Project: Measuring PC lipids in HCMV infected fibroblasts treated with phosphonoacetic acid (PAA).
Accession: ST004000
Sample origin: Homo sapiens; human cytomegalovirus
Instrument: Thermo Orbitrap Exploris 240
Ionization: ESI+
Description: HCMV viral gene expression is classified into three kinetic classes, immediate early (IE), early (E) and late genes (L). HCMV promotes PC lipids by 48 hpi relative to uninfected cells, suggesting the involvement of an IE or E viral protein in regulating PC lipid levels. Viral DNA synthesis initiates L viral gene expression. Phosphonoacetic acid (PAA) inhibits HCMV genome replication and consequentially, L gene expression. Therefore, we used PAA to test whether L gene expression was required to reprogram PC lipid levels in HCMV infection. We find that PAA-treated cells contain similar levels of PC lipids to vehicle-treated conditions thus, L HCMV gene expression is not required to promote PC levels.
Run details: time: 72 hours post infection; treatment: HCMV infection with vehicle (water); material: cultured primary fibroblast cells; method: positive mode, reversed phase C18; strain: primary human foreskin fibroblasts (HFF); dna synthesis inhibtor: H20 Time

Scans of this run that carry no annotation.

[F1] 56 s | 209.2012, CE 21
strong (>30%): 209.201
weak (<5%): 72.094 149.023

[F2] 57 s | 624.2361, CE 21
strong (>30%): 202.078 203.085 624.235
medium (5-30%): 81.883 85.956 152.025 208.847 239.096 295.104 529.969

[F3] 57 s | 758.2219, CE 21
strong (>30%): 299.062 758.221
medium (5-30%): 202.078 239.095 281.051 355.069 359.029 415.036 429.087 503.108

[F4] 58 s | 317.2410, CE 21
strong (>30%): 102.128 202.078
medium (5-30%): 51.906 84.079 202.998 203.082 273.775

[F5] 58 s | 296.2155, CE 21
strong (>30%): 202.078 207.186 296.215
medium (5-30%): 84.933 90.977 95.025 125.107 203.085 203.206 253.169

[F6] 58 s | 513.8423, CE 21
strong (>30%): 59.914 193.934 203.086 214.906 255.720 283.981 310.168 342.388 435.379

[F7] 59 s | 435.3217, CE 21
strong (>30%): 202.078
medium (5-30%): 61.024 98.984 203.084 248.309 285.707 388.459

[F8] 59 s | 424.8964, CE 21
strong (>30%): 158.964 202.078
medium (5-30%): 51.060 51.952 81.085 90.977 139.164 246.924 424.897

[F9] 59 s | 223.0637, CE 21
strong (>30%): 202.078 223.064
medium (5-30%): 115.059 136.117 203.085

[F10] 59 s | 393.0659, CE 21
strong (>30%): 149.023 202.078
medium (5-30%): 65.891 74.893 95.966 136.046 171.945 203.083 279.735

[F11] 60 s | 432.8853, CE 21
strong (>30%): 75.027 98.984 168.193 217.193 334.176 432.886

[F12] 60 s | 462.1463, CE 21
strong (>30%): 53.046 102.904 163.052 186.067 188.166 199.995 445.745

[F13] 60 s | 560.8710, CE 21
strong (>30%): 86.283 158.965 167.615 185.711 269.555 424.895

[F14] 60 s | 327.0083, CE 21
strong (>30%): 50.848 108.485 122.840 158.315 237.426 278.165

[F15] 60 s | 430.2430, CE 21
strong (>30%): 158.964 203.085
medium (5-30%): 53.916 96.960 98.984 162.106 276.146 360.029 430.243

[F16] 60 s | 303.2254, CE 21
strong (>30%): 102.128 122.312 145.616
medium (5-30%): 55.558 68.380 74.367 107.608

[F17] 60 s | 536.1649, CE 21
strong (>30%): 101.976 108.938 230.274 252.994 281.052 299.061 415.039 416.260 503.108 536.164

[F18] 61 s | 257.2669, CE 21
strong (>30%): 257.267
medium (5-30%): 81.983 107.021 126.036 162.057 251.023

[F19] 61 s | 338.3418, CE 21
strong (>30%): 338.342
medium (5-30%): 55.966 115.898 231.820 297.230 312.222

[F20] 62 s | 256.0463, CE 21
strong (>30%): 194.010 203.086 256.046
medium (5-30%): 51.910 60.041 90.995 110.885 170.051 233.781 242.000

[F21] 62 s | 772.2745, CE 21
strong (>30%): 183.167 239.095 295.103 376.173 424.257 513.118 725.485 772.272

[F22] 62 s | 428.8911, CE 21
strong (>30%): 203.086 359.029
medium (5-30%): 52.023 54.081 72.064 87.967 98.984 137.169 208.953 382.967

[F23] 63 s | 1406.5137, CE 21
strong (>30%): 185.185 235.877 330.389 363.673 425.706 505.121 748.728 861.385

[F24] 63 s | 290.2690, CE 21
strong (>30%): 201.763 290.269
medium (5-30%): 50.748 55.128 65.536 82.831 92.663 100.297 109.710 111.249

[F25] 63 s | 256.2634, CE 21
strong (>30%): 256.263
medium (5-30%): 194.009
weak (<5%): 53.911 61.063 63.970 149.034 163.866 188.848 192.084 216.094

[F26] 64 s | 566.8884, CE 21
strong (>30%): 157.156 254.163 314.838 464.728 470.470

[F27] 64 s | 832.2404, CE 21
strong (>30%): 355.070 832.240
medium (5-30%): 149.045 167.055 221.084 239.095 281.051 299.062 359.029 415.037

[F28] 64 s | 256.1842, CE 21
strong (>30%): 256.184
medium (5-30%): 194.009 203.085
weak (<5%): 52.066 62.021 87.920 113.126 161.006 162.906

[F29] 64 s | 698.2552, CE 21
strong (>30%): 221.084 698.254
medium (5-30%): 83.868 225.043 239.095 295.103 299.060 369.120 510.733 585.131

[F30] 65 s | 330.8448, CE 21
strong (>30%): 203.086 330.845
medium (5-30%): 62.953 244.046 258.200 260.226

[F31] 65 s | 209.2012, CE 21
strong (>30%): 209.201
weak (<5%): 48.953 107.950 129.055 143.024 182.099

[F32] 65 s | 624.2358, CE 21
strong (>30%): 203.085 624.235
medium (5-30%): 121.849 221.085 225.042 239.095 295.103 346.144 445.167 618.976

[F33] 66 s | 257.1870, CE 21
strong (>30%): 257.188
medium (5-30%): 153.099

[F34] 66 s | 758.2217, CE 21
strong (>30%): 758.222
medium (5-30%): 149.045 221.085 281.051 299.061 355.069 359.028 415.036 429.090 503.107

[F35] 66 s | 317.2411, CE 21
strong (>30%): 102.128 203.085
medium (5-30%): 75.034 131.019 247.975 252.256 253.909

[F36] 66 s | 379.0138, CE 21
strong (>30%): 121.895 195.215 319.964 337.973 366.696 379.013
medium (5-30%): 52.991 55.938 190.032 246.217

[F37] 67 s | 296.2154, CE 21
strong (>30%): 207.185 296.215
medium (5-30%): 61.046 90.977 125.107

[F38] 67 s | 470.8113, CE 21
strong (>30%): 203.085
medium (5-30%): 180.953 183.036 266.267 282.837 392.111 468.568

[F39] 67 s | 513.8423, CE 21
strong (>30%): 203.086
medium (5-30%): 77.002 130.951 214.119

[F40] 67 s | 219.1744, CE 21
strong (>30%): 219.174
weak (<5%): 79.060 83.088 114.047

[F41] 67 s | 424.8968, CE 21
strong (>30%): 158.964 203.085
medium (5-30%): 94.130 181.101 348.815 424.897

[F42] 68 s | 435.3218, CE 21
strong (>30%): 203.086
medium (5-30%): 131.076 166.143 199.846

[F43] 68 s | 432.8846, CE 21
strong (>30%): 98.984 203.086
medium (5-30%): 68.032 311.699

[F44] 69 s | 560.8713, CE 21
strong (>30%): 67.051 89.909 130.981 417.057

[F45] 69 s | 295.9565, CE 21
strong (>30%): 90.977 125.107 207.186
medium (5-30%): 168.872 190.198 272.918

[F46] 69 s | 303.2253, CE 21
strong (>30%): 102.128 203.085
medium (5-30%): 123.009 133.914

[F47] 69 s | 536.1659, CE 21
strong (>30%): 203.085 536.166
medium (5-30%): 67.039 154.801 181.027 198.775 275.187 299.062 384.323

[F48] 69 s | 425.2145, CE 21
strong (>30%): 158.964 202.079 425.215
medium (5-30%): 104.018 213.871 365.042 405.189

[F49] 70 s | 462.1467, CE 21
strong (>30%): 202.078
medium (5-30%): 74.050 89.006 98.013 166.947 191.916 203.084 240.192 274.152 347.425

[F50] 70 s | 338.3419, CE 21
strong (>30%): 202.077 338.342
medium (5-30%): 178.180 237.889 256.264 294.966

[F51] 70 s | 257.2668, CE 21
strong (>30%): 202.078 257.267
medium (5-30%): 142.040 195.013 203.085

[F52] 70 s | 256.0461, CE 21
strong (>30%): 194.009 202.078 256.046
medium (5-30%): 136.040 140.993 203.084

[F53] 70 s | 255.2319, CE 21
strong (>30%): 194.009 202.078 255.232
medium (5-30%): 53.028 99.038 203.081

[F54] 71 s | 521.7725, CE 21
strong (>30%): 202.078
medium (5-30%): 194.141 203.082 223.064 247.078 259.983

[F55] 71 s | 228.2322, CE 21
strong (>30%): 202.078 228.232
medium (5-30%): 101.012 171.998 203.081

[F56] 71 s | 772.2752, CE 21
strong (>30%): 202.078
medium (5-30%): 163.161 178.007 203.082 249.222 253.988 517.447 539.649 669.067 772.273

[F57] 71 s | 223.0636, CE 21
strong (>30%): 202.077 223.063
medium (5-30%): 110.111 148.051 149.023 152.072 203.085

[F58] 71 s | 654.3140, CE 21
strong (>30%): 202.077
medium (5-30%): 111.056 309.745 313.261 565.269

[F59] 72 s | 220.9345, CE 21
strong (>30%): 90.977 117.986 202.078 203.084
medium (5-30%): 60.065 93.040 118.863 121.134 165.055 203.179

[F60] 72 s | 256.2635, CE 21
strong (>30%): 256.263
medium (5-30%): 194.009 203.086
weak (<5%): 71.921 75.973 80.870 88.861 101.969 136.081 165.126

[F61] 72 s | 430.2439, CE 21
strong (>30%): 98.984 112.908 134.952 155.871 158.964 159.031 182.116 208.953 267.800 430.245

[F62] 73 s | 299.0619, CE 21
strong (>30%): 203.085
medium (5-30%): 76.100 162.023 194.927

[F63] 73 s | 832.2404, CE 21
strong (>30%): 355.070 832.240
medium (5-30%): 149.045 221.085 225.043 239.095 281.051 299.062 341.018 415.037

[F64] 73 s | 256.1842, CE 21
strong (>30%): 256.184
medium (5-30%): 194.010 203.085
weak (<5%): 62.048 102.103 163.983

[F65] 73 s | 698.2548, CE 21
strong (>30%): 221.084 295.103 698.256
medium (5-30%): 79.024 149.045 239.095 299.063 313.113 369.123 575.697

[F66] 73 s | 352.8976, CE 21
strong (>30%): 96.997 101.891 148.144 169.899

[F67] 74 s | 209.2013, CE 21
strong (>30%): 209.201
weak (<5%): 119.915 140.991 158.851

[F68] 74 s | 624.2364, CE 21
strong (>30%): 203.085 221.085 239.096 295.103 624.237
medium (5-30%): 122.935 260.327 335.258 369.121 452.301

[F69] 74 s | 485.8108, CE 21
strong (>30%): 64.812 69.700 80.775 100.614 150.918 195.087 210.480 442.701

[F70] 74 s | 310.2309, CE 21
strong (>30%): 207.186 310.230
medium (5-30%): 88.009 88.957 222.162 226.991

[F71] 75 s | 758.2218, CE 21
strong (>30%): 299.062 758.221
medium (5-30%): 221.085 239.095 281.051 355.070 359.027 415.035 429.088 503.107

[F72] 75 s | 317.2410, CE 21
strong (>30%): 59.983 71.016 102.128
medium (5-30%): 59.965 67.907 78.090 147.879 155.119

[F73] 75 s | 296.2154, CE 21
strong (>30%): 207.185 296.215
medium (5-30%): 63.029 90.977 125.107 203.085

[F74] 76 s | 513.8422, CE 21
strong (>30%): 203.085
medium (5-30%): 75.073 76.059 153.983 262.943

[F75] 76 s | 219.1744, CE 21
strong (>30%): 219.174
medium (5-30%): 203.085
weak (<5%): 95.094 137.010

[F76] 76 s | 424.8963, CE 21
strong (>30%): 158.964 203.086 424.896
medium (5-30%): 57.025 90.977 176.122 283.730

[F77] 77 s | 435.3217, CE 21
strong (>30%): 54.059 56.049 154.862 303.946

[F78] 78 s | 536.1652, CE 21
strong (>30%): 129.963 154.990 246.027 256.111 299.062 536.166
medium (5-30%): 57.890 202.873 247.898 307.853

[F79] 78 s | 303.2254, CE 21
strong (>30%): 102.128 203.086
medium (5-30%): 93.956 195.819 211.960 215.171 240.281

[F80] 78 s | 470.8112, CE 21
strong (>30%): 51.529 65.455 69.270 72.885 81.754 120.389 126.147 174.735 253.410 365.735

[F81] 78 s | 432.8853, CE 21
strong (>30%): 203.085
medium (5-30%): 95.921 98.984 101.955 126.837 183.070 207.100 210.951 346.362 432.888

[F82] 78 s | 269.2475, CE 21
strong (>30%): 63.014 78.006 79.899 177.191 269.247
medium (5-30%): 67.096 79.956 115.908

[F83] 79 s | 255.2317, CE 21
strong (>30%): 135.873 194.009 255.232
medium (5-30%): 153.864 165.793 179.862 183.112 219.211 231.834

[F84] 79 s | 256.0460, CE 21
strong (>30%): 194.009 256.045
medium (5-30%): 86.876 142.005

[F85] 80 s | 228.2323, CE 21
strong (>30%): 228.232
medium (5-30%): 55.953 108.886 154.039
weak (<5%): 63.902 74.940

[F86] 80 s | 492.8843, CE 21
strong (>30%): 102.128
medium (5-30%): 65.070 158.965 357.086 469.875

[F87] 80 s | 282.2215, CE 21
strong (>30%): 282.222
medium (5-30%): 55.921 57.021 84.105 130.939 159.889 170.131

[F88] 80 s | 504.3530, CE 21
strong (>30%): 203.085
medium (5-30%): 151.912 297.043 299.064 445.827

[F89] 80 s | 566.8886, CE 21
strong (>30%): 203.086
medium (5-30%): 234.836 287.892 290.279 418.342 438.249

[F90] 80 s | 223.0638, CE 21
strong (>30%): 203.085 223.064
medium (5-30%): 71.890 90.979 107.915 134.988 149.024 155.189

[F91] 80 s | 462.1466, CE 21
strong (>30%): 76.896 80.952 120.838 201.858 222.798 227.035 260.166 417.970

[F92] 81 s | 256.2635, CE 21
strong (>30%): 256.263
medium (5-30%): 194.010
weak (<5%): 51.078 51.968 66.948 67.089 140.833 146.987 187.882

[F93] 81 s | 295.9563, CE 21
strong (>30%): 90.977 125.107 207.186 295.957
medium (5-30%): 88.052 203.070

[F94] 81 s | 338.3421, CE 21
strong (>30%): 338.343
medium (5-30%): 92.944 120.125 329.397

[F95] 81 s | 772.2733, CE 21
strong (>30%): 203.085 772.273
medium (5-30%): 88.088 111.930 188.965 223.216 339.737 377.104 433.740

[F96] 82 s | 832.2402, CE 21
strong (>30%): 355.070 832.239
medium (5-30%): 203.085 221.085 239.094 281.051 299.062 359.028 415.036
weak (<5%): 191.944

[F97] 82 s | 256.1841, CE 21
strong (>30%): 256.184
medium (5-30%): 194.009
weak (<5%): 76.043 76.106 113.100 139.133

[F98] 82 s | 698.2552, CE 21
strong (>30%): 225.042 239.095 295.104 369.122 698.253
medium (5-30%): 104.092 167.844 221.085 601.891 659.567

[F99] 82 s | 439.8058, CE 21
strong (>30%): 202.078
medium (5-30%): 64.756 121.410 126.453 203.083 207.879 274.367 416.586

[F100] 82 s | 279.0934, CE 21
strong (>30%): 149.023 202.078 279.093
medium (5-30%): 57.070 84.951 155.875 167.034

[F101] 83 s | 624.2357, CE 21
strong (>30%): 202.078 221.084 295.103 624.234
medium (5-30%): 142.063 203.082 245.857 338.126 451.791 544.830

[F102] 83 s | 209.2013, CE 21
strong (>30%): 209.201
medium (5-30%): 202.078
weak (<5%): 102.065 103.994 106.049 145.138 149.023 203.082

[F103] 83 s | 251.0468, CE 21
strong (>30%): 202.077 251.047
medium (5-30%): 59.049 147.181 151.192 174.991 184.957 195.079 203.083 223.076

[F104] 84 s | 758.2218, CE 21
strong (>30%): 299.062 758.221
medium (5-30%): 149.045 202.077 281.051 355.070 359.029 415.036 429.090 503.108

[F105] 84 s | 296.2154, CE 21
strong (>30%): 202.078 207.186 296.216
medium (5-30%): 52.904 90.977 125.107 203.084

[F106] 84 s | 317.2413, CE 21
strong (>30%): 102.128 202.078
medium (5-30%): 52.069 76.051 301.676 308.974

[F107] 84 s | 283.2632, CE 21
strong (>30%): 202.078 283.263
medium (5-30%): 88.909 90.869 193.958 200.875 204.050

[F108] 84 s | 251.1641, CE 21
strong (>30%): 202.078 223.076 251.164
medium (5-30%): 54.070 85.017 104.097

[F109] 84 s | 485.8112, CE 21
strong (>30%): 113.054 255.154 435.169 437.038

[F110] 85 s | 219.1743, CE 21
strong (>30%): 219.174
medium (5-30%): 141.001 177.091 203.085
weak (<5%): 57.994 106.017

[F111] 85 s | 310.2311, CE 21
strong (>30%): 203.086 207.185 310.232
medium (5-30%): 80.948 125.107 241.233

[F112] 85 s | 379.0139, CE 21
strong (>30%): 203.085
medium (5-30%): 81.007 245.149 356.117 379.013

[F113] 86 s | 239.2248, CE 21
strong (>30%): 102.128
medium (5-30%): 73.074 89.060 105.860

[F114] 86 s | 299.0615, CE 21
strong (>30%): 203.086

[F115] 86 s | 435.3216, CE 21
strong (>30%): 56.064 59.562 60.480 80.948 96.370 126.787 186.257 278.792

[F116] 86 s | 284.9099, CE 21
strong (>30%): 63.959 100.979

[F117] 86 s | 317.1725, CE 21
strong (>30%): 80.948 203.085 317.172
medium (5-30%): 91.037 122.915 165.144 216.263 218.123 265.822

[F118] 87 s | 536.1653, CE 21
strong (>30%): 203.086 299.062 536.164
medium (5-30%): 158.150 168.092 234.119 443.934 515.525
